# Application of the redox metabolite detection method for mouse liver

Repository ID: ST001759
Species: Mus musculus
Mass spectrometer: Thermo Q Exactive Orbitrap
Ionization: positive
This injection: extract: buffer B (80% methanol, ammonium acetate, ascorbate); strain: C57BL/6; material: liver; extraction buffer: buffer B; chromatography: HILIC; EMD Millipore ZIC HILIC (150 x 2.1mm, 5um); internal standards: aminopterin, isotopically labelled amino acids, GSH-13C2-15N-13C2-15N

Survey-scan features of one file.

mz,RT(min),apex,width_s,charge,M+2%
628.066,12.26,5.9e4,15,-,-
206.152,12.26,5.0e4,20,-,-
380.241,12.26,4.7e4,110,-,-
322.992,12.26,4.3e4,20,-,-
486.063,12.26,4.0e4,13,-,-
304.300,12.26,3.8e4,35,-,-
240.142,12.26,3.4e4,42,-,-
322.295,12.26,3.3e4,26,-,-
123.117,12.26,3.0e4,74,-,-
195.088,12.26,2.9e4,48,-,-
169.122,12.26,2.9e4,26,-,-
169.086,12.26,2.8e4,42,-,-
332.999,12.26,2.6e4,20,-,-
362.211,12.26,2.5e4,18,-,-
472.339,12.26,2.3e4,18,-,-
246.922,12.26,2.3e4,15,-,-
139.018,12.30,2.0e5,153,-,-
268.893,12.30,4.8e4,13,-,-
316.188,12.30,3.7e4,33,-,-
709.935,12.30,3.7e4,9,-,-
256.263,12.30,2.9e4,15,-,-
143.107,12.30,2.6e4,50,-,-
220.182,12.30,2.5e4,33,-,-
125.096,12.30,2.5e4,20,-,-
142.948,12.34,2.3e5,118,-,-
220.925,12.34,5.4e4,103,-,-
253.180,12.34,3.2e4,37,-,-
101.060,12.34,2.6e4,13,-,-
157.029,12.34,2.4e4,24,-,-
297.057,12.34,2.4e4,18,-,-
147.169,12.37,3.3e4,42,-,-
107.070,12.37,2.4e4,20,-,-
710.219,12.37,2.4e4,13,-,-
147.113,12.41,3.1e4,20,-,-
203.053,12.41,3.1e4,9,-,-
294.227,12.45,4.1e4,94,-,-
394.352,12.45,2.7e4,9,-,-
627.199,12.45,2.5e4,13,-,-
225.196,12.45,2.5e4,18,-,-
709.934,12.48,7.4e4,11,-,-
112.087,12.48,6.3e4,35,-,-
238.898,12.48,6.1e4,90,-,-
262.907,12.48,4.1e4,46,-,-
116.107,12.48,3.9e4,26,-,-
241.154,12.48,3.8e4,55,-,-
340.267,12.48,3.5e4,18,-,-
223.954,12.48,3.1e4,35,-,-
155.118,12.48,3.0e4,70,-,-
177.091,12.48,2.8e4,9,-,-
109.101,12.48,2.6e4,37,-,-
403.305,12.52,4.0e4,44,-,-
198.906,12.52,3.7e4,48,-,-
185.117,12.52,2.8e4,11,-,-
242.907,12.52,2.6e4,26,-,-
557.246,12.52,2.5e4,15,-,-
183.102,12.52,2.5e4,9,-,-
217.107,12.52,2.4e4,20,-,-
139.018,12.56,1.9e5,31,-,-
186.912,12.56,6.8e4,112,-,-
239.932,12.56,5.5e4,64,-,-
521.381,12.56,2.9e4,28,-,-
168.123,12.56,2.8e4,74,-,-
327.253,12.56,2.7e4,77,-,-
180.904,12.56,2.6e4,24,-,-
142.086,12.56,2.5e4,24,-,-
299.191,12.59,1.2e5,24,-,-
260.880,12.59,3.6e4,42,-,-
226.904,12.59,3.4e4,81,-,-
308.885,12.59,3.3e4,13,-,-
158.118,12.59,2.6e4,13,-,-
256.263,12.59,2.6e4,24,-,-
157.122,12.59,2.4e4,15,-,-
218.895,12.59,2.4e4,26,-,-
464.144,12.59,2.4e4,13,-,-
116.071,12.63,2.1e5,7,-,-
306.075,12.63,4.8e4,13,-,-
190.050,12.63,3.7e4,13,-,-
229.235,12.63,3.4e4,13,-,-
197.008,12.63,3.1e4,13,-,-
758.219,12.63,2.6e4,15,-,-
125.096,12.63,2.5e4,9,-,-
115.112,12.66,2.8e4,28,-,-
128.071,12.70,3.6e4,50,-,-
135.081,12.70,3.1e4,24,-,-
244.190,12.70,2.6e4,24,-,-
222.921,12.70,2.5e4,20,-,-
612.182,12.70,2.5e4,11,-,-
297.058,12.70,2.3e4,9,-,-
709.934,12.74,5.7e4,13,-,-
415.211,12.74,3.0e4,18,-,-
164.128,12.74,2.9e4,39,-,-
252.123,12.74,2.9e4,20,-,-
198.113,12.74,2.7e4,50,-,-
127.075,12.74,2.6e4,15,-,-
226.159,12.77,3.4e4,50,-,-
177.091,12.77,3.0e4,18,-,-
297.960,12.77,3.0e4,33,-,-
148.025,12.77,2.9e4,112,-,-
101.060,12.77,2.8e4,22,-,-
417.040,12.77,2.5e4,13,-,-
116.107,12.81,2.8e4,11,-,-
123.040,12.85,1.8e5,568,-,-
342.139,12.85,6.2e4,18,-,-
211.037,12.85,3.3e4,18,-,-
220.133,12.85,3.3e4,37,-,-
190.050,12.85,3.2e4,26,-,-
186.149,12.85,3.0e4,31,-,-
229.235,12.85,3.0e4,22,-,-
435.300,12.85,2.9e4,35,-,-
178.123,12.85,2.7e4,72,-,-
258.110,12.85,2.7e4,9,-,-
137.046,12.85,2.6e4,31,-,-
177.061,12.88,1.6e5,20,-,-
132.102,12.88,8.8e4,31,-,-
134.101,12.88,7.3e4,20,-,-
122.084,12.88,6.5e4,24,-,-
252.063,12.88,5.6e4,18,-,-
253.097,12.88,4.7e4,18,-,-
90.055,12.88,4.6e4,61,-,-
611.184,12.88,4.2e4,90,-,-
90.091,12.88,3.7e4,48,-,-
195.059,12.88,3.4e4,18,-,-
72.081,12.88,2.8e4,20,-,-
147.169,12.88,2.7e4,9,-,-
172.097,12.88,2.6e4,42,-,-
237.170,12.88,2.6e4,9,-,-
183.102,12.88,2.4e4,15,-,-
304.299,12.88,2.4e4,15,-,-
155.079,12.92,1.0e5,24,-,-
140.108,12.92,7.6e4,24,-,-
217.053,12.92,7.3e4,20,-,-
70.065,12.92,7.2e4,24,-,-
137.984,12.92,4.9e4,127,-,-
283.025,12.92,4.0e4,11,-,-
154.086,12.92,3.4e4,37,-,-
317.000,12.92,3.4e4,20,-,-
212.071,12.92,3.2e4,18,-,-
322.295,12.92,3.2e4,44,-,-
240.096,12.92,3.0e4,39,-,-
177.087,12.92,2.5e4,15,-,-
208.191,12.96,3.0e4,18,-,-
107.070,12.96,2.8e4,22,-,-
186.185,12.96,2.7e4,55,-,-
394.352,12.99,3.2e4,18,-,-
493.349,12.99,2.9e4,37,-,-
166.108,12.99,2.8e4,22,-,-
222.112,12.99,2.7e4,9,-,-
169.122,12.99,2.7e4,39,-,-
211.169,12.99,2.5e4,37,-,-
256.263,12.99,2.4e4,11,-,-
314.147,12.99,2.4e4,11,-,-
166.086,12.99,2.3e4,31,-,-
82.014,13.03,4.3e4,31,-,-
312.167,13.03,3.3e4,39,-,-
180.044,13.03,2.9e4,35,-,-
708.486,13.03,2.6e4,9,-,-
709.933,13.03,2.6e4,11,-,-
139.075,13.03,2.5e4,9,-,-
244.933,13.03,2.4e4,39,-,-
135.081,13.07,2.3e4,15,-,-
242.914,13.10,3.5e4,37,-,-
86.060,13.10,3.3e4,13,-,-
179.064,13.10,3.0e4,35,-,-
273.960,13.10,2.5e4,15,-,-
465.376,13.10,2.4e4,26,-,-
130.933,13.14,3.6e4,79,-,-
125.038,13.14,2.9e4,26,-,-
157.029,13.14,2.7e4,28,-,-
621.441,13.18,3.5e4,13,-,-
101.060,13.18,2.9e4,13,-,-
449.366,13.18,2.8e4,15,-,-
488.300,13.18,2.7e4,11,-,-
304.937,13.18,2.5e4,9,-,-
369.249,13.21,5.4e4,24,-,-
181.122,13.21,2.6e4,11,-,-
161.092,13.21,2.5e4,18,-,-
109.101,13.21,2.4e4,15,-,-
240.142,13.21,2.4e4,13,-,-
139.018,13.25,1.8e5,11,-,-
340.267,13.25,3.3e4,61,-,-
178.036,13.25,3.0e4,85,-,-
138.091,13.25,2.9e4,24,-,-
570.457,13.25,2.6e4,13,-,-
372.065,13.25,2.4e4,15,-,-
144.102,13.29,9.8e4,28,-,-
120.972,13.29,4.9e4,113,-,-
174.992,13.29,3.1e4,18,-,-
158.118,13.29,2.9e4,150,-,-
521.381,13.29,2.9e4,33,-,-
185.092,13.29,2.7e4,20,-,-
117.139,13.29,2.4e4,9,-,-
226.936,13.32,3.3e4,46,-,-
125.038,13.32,2.5e4,44,-,-
252.123,13.32,2.4e4,15,-,-
357.249,13.36,1.9e5,28,-,-
189.135,13.36,9.8e4,24,-,-
141.051,13.36,7.2e4,453,-,-
526.431,13.36,3.2e4,46,-,-
220.182,13.36,3.1e4,20,-,-
177.091,13.36,2.9e4,55,-,-
198.113,13.36,2.6e4,18,-,-
357.283,13.36,2.5e4,26,-,-
274.910,13.40,3.5e4,105,-,-
198.906,13.40,2.8e4,42,-,-
139.018,13.43,1.8e5,20,-,-
179.128,13.43,3.9e4,37,-,-
358.253,13.43,3.3e4,20,-,-
211.952,13.43,2.7e4,11,-,-
214.180,13.43,2.4e4,13,-,-
236.897,13.47,4.6e4,105,-,-
229.235,13.47,3.1e4,20,-,-
292.202,13.47,2.9e4,26,-,-
186.149,13.47,2.8e4,33,-,-
287.221,13.47,2.7e4,9,-,-
72.081,13.47,2.4e4,11,-,-
445.120,13.47,2.3e4,15,-,-
424.363,13.47,2.3e4,11,-,-
162.929,13.50,1.0e5,443,-,-
319.150,13.50,7.3e4,18,-,-
664.462,13.50,3.4e4,70,-,-
226.159,13.54,3.3e4,26,-,-
183.102,13.54,2.5e4,24,-,-
312.167,13.54,2.5e4,15,-,-
437.345,13.54,2.4e4,15,-,-
139.050,13.58,7.9e4,491,-,-
202.069,13.58,6.6e4,39,-,-
241.154,13.58,4.6e4,59,-,-
240.096,13.58,3.9e4,46,-,-
448.290,13.58,3.9e4,15,-,-
173.165,13.58,3.8e4,44,-,-
380.241,13.58,3.5e4,22,-,-
350.326,13.58,3.3e4,28,-,-
137.046,13.58,3.2e4,20,-,-
416.373,13.58,3.2e4,78,-,-
252.159,13.58,3.2e4,39,-,-
415.211,13.58,2.8e4,35,-,-
154.086,13.58,2.8e4,22,-,-
195.088,13.58,2.8e4,31,-,-
157.134,13.58,2.8e4,13,-,-
332.999,13.58,2.6e4,15,-,-
244.190,13.58,2.5e4,20,-,-
464.143,13.58,2.4e4,11,-,-
325.160,13.61,4.6e4,20,-,-
166.107,13.61,2.6e4,22,-,-
164.136,13.61,2.6e4,15,-,-
115.087,13.61,2.5e4,13,-,-
408.272,13.61,2.4e4,11,-,-
115.112,13.65,2.7e4,46,-,-
222.921,13.65,2.3e4,9,-,-
178.123,13.65,2.3e4,9,-,-
404.175,13.69,4.1e4,42,-,-
72.081,13.69,3.0e4,9,-,-
218.895,13.69,2.9e4,50,-,-
351.937,13.69,2.7e4,50,-,-
198.113,13.69,2.4e4,29,-,-
139.018,13.72,1.7e5,29,-,-
180.044,13.72,3.2e4,26,-,-
322.295,13.72,3.0e4,44,-,-
90.055,13.72,3.0e4,18,-,-
274.994,13.72,2.4e4,13,-,-
157.170,13.76,6.0e4,62,-,-
86.060,13.76,3.4e4,35,-,-
287.221,13.76,2.6e4,18,-,-
107.070,13.76,2.6e4,11,-,-
177.102,13.80,5.5e4,66,-,-
203.053,13.80,5.4e4,35,-,-
154.086,13.80,2.4e4,9,-,-
148.025,13.80,2.3e4,9,-,-
308.885,13.83,3.8e4,72,-,-
273.960,13.83,3.7e4,9,-,-
292.202,13.83,3.5e4,18,-,-
183.102,13.83,3.0e4,11,-,-
184.181,13.83,2.3e4,9,-,-
316.188,13.87,4.4e4,51,-,-
526.431,13.87,3.1e4,96,-,-
256.263,13.87,2.9e4,44,-,-
203.150,13.87,2.7e4,15,-,-
779.608,13.91,6.6e4,15,-,-
155.118,13.91,3.1e4,51,-,-
261.121,13.91,2.5e4,15,-,-
521.381,13.91,2.4e4,9,-,-
101.060,13.94,2.9e4,19,-,-
168.138,13.94,2.5e4,11,-,-
280.162,13.94,2.3e4,33,-,-
160.076,13.98,2.3e5,63,-,-
415.211,14.02,3.2e4,36,-,-
337.033,14.02,3.2e4,22,-,-
129.102,14.04,1.7e5,22,-,-
714.810,14.04,1.3e5,19,-,-
714.976,14.04,1.1e5,14,-,-
714.558,14.04,7.2e4,31,-,-
331.016,14.04,5.3e4,29,-,-
291.024,14.04,4.4e4,24,-,-
121.040,14.04,4.2e4,231,-,-
137.046,14.04,3.9e4,35,-,-
200.165,14.04,3.5e4,255,-,-
294.227,14.04,3.2e4,250,-,-
147.119,14.04,3.2e4,14,-,-
240.142,14.04,3.2e4,42,-,-
131.090,14.07,2.0e5,21,-,-
342.139,14.07,1.8e5,6,-,-
364.121,14.07,1.5e5,9,-,-
162.112,14.07,1.2e5,8,-,-
204.123,14.07,1.1e5,19,-,-
714.392,14.07,8.3e4,5,2,-
358.200,14.07,8.0e4,16,-,-
309.129,14.07,7.4e4,8,-,-
258.110,14.07,5.9e4,14,-,-
348.070,14.07,5.2e4,39,-,-
148.110,14.07,4.9e4,22,-,-
779.425,14.07,4.2e4,24,-,-
311.035,14.07,3.7e4,16,-,-
240.096,14.07,3.4e4,17,-,-
147.169,14.07,3.0e4,48,-,-
222.113,14.07,3.0e4,9,-,-
250.051,14.07,2.9e4,8,-,-
331.165,14.07,2.9e4,12,-,-
135.080,14.07,2.6e4,40,-,-
289.053,14.07,2.5e4,14,-,-
322.295,14.07,2.4e4,20,-,-
570.457,14.07,2.4e4,8,-,-
169.095,14.09,2.7e5,21,-,-
267.112,14.09,9.0e4,26,-,-
226.086,14.09,9.0e4,22,-,-
137.103,14.09,5.9e4,24,-,-
359.164,14.09,4.4e4,15,-,-
353.147,14.09,3.2e4,14,-,-
179.064,14.09,2.6e4,22,-,-
130.081,14.09,2.3e4,6,-,-
231.069,14.12,1.5e5,28,-,-
225.052,14.12,8.2e4,26,-,-
297.041,14.12,6.0e4,25,-,-
779.518,14.12,5.0e4,28,-,-
210.109,14.12,4.0e4,16,-,-
363.046,14.12,3.5e4,18,-,-
244.097,14.12,3.4e4,20,-,-
415.042,14.12,3.4e4,75,-,-
714.643,14.14,1.2e5,34,-,-
755.757,14.14,6.9e4,20,-,-
933.462,14.14,5.6e4,15,-,-
715.059,14.14,4.6e4,16,-,-
147.119,14.14,3.2e4,11,-,-
421.321,14.14,3.1e4,238,-,-
285.069,14.14,2.9e4,12,-,-
280.105,14.14,2.9e4,62,-,-
257.967,14.14,2.7e4,14,-,-
238.180,14.14,2.5e4,12,-,-
393.139,14.14,2.5e4,11,-,-
465.377,14.14,2.3e4,9,-,-
155.127,14.17,1.3e5,20,-,-
84.081,14.17,1.1e5,22,-,-
714.726,14.17,1.1e5,37,-,-
266.078,14.17,8.9e4,26,-,-
252.159,14.17,2.9e4,9,-,-
74.099,14.17,2.8e4,9,-,-
117.102,14.17,2.5e4,48,-,-
315.038,14.17,2.3e4,8,-,-
249.067,14.19,4.3e4,27,-,-
251.135,14.19,3.7e4,21,-,-
385.028,14.19,2.8e4,19,-,-
209.075,14.22,8.4e4,21,-,-
191.103,14.22,4.6e4,20,-,-
206.067,14.22,2.9e4,29,-,-
168.138,14.22,2.8e4,17,-,-
252.123,14.22,2.4e4,55,-,-
835.363,14.24,6.8e4,17,-,-
265.045,14.24,5.0e4,23,-,-
107.070,14.24,3.4e4,40,-,-
357.282,14.24,2.7e4,24,-,-
114.055,14.24,2.6e4,9,-,-
139.018,14.27,1.5e5,11,-,-
793.493,14.27,9.0e4,21,-,-
247.178,14.27,6.0e4,18,-,-
881.549,14.29,4.7e4,15,-,-
933.107,14.29,4.4e4,9,-,-
142.086,14.29,2.9e4,11,-,-
246.168,14.29,2.9e4,12,-,-
445.120,14.29,2.3e4,14,-,-
186.149,14.32,3.2e4,45,-,-
779.789,14.32,3.0e4,17,-,-
332.999,14.32,2.4e4,42,-,-
793.644,14.34,6.4e4,38,-,-
268.163,14.34,4.4e4,20,-,-
244.933,14.34,3.1e4,56,-,-
468.389,14.34,2.8e4,45,-,-
220.177,14.34,2.8e4,17,-,-
120.044,14.34,2.4e4,21,-,-
793.445,14.37,5.2e4,9,-,-
835.254,14.37,3.4e4,11,-,-
214.180,14.37,2.8e4,306,-,-
793.544,14.39,5.3e4,33,-,-
139.018,14.42,1.7e5,26,-,-
239.932,14.42,2.4e4,27,-,-
933.524,14.44,5.2e4,27,-,-
755.899,14.44,4.3e4,20,-,-
476.394,14.44,3.8e4,135,-,-
933.227,14.47,6.3e4,15,-,-
755.708,14.47,4.5e4,11,-,-
881.489,14.49,4.5e4,9,-,-
82.014,14.49,3.5e4,251,-,-
